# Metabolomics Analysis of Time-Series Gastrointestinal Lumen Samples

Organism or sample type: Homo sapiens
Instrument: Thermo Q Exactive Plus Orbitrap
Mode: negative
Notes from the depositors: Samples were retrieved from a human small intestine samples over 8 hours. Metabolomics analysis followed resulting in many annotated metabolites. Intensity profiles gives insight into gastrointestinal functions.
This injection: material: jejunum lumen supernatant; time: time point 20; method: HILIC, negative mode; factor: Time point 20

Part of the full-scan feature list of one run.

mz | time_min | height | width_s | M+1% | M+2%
313.112 | 8.72 | 4.1e5 | 3 | 12 | -
193.034 | 8.72 | 2.8e5 | 11 | 7 | -
128.034 | 8.72 | 2.5e5 | 1 | 4 | -
402.163 | 8.72 | 7.3e4 | 2 | - | -
317.137 | 8.72 | 7.3e4 | 3 | - | -
359.156 | 8.72 | 1.1e5 | 3 | - | -
332.145 | 8.72 | 1.0e5 | 6 | - | -
361.172 | 8.72 | 9.8e4 | 3 | 17 | -
486.194 | 8.72 | 7.0e4 | 3 | - | -
543.277 | 8.73 | 2.0e5 | 3 | 24 | -
331.994 | 8.73 | 1.9e5 | 4 | - | -
296.161 | 8.73 | 1.7e5 | 3 | 13 | -
132.059 | 8.73 | 1.3e5 | 2 | - | -
301.193 | 8.73 | 1.2e5 | 3 | 9 | -
272.124 | 8.73 | 1.1e5 | 3 | 8 | -
146.058 | 8.73 | 1.0e5 | 3 | - | -
492.208 | 8.73 | 1.0e5 | 4 | 23 | -
322.168 | 8.73 | 9.7e4 | 3 | - | -
491.226 | 8.73 | 8.4e4 | 3 | 20 | -
100.932 | 8.73 | 2.6e5 | 3 | - | -
130.069 | 8.73 | 8.5e4 | 3 | - | -
323.175 | 8.74 | 5.8e5 | 4 | 12 | -
131.075 | 8.74 | 3.6e5 | 2 | 7 | -
337.026 | 8.74 | 2.7e5 | 4 | 16 | -
132.081 | 8.74 | 1.7e5 | 3 | - | -
291.020 | 8.74 | 2.6e5 | 4 | - | -
208.051 | 8.74 | 2.4e5 | 5 | - | -
285.989 | 8.74 | 2.0e5 | 5 | 14 | -
386.131 | 8.74 | 1.2e5 | 4 | - | -
301.130 | 8.74 | 1.1e5 | 3 | - | -
391.162 | 8.74 | 9.5e4 | 3 | 8 | -
210.048 | 8.74 | 8.6e4 | 5 | - | -
357.177 | 8.75 | 8.1e4 | 4 | 10 | -
135.048 | 8.75 | 7.8e4 | 5 | - | -
324.057 | 8.75 | 7.4e4 | 5 | - | -
218.079 | 8.76 | 5.5e5 | 5 | 7 | -
395.156 | 8.76 | 1.3e5 | 3 | 15 | -
132.866 | 8.76 | 2.9e5 | 14 | - | -
286.067 | 8.76 | 1.1e5 | 3 | - | -
294.109 | 8.77 | 1.1e5 | 3 | 13 | -
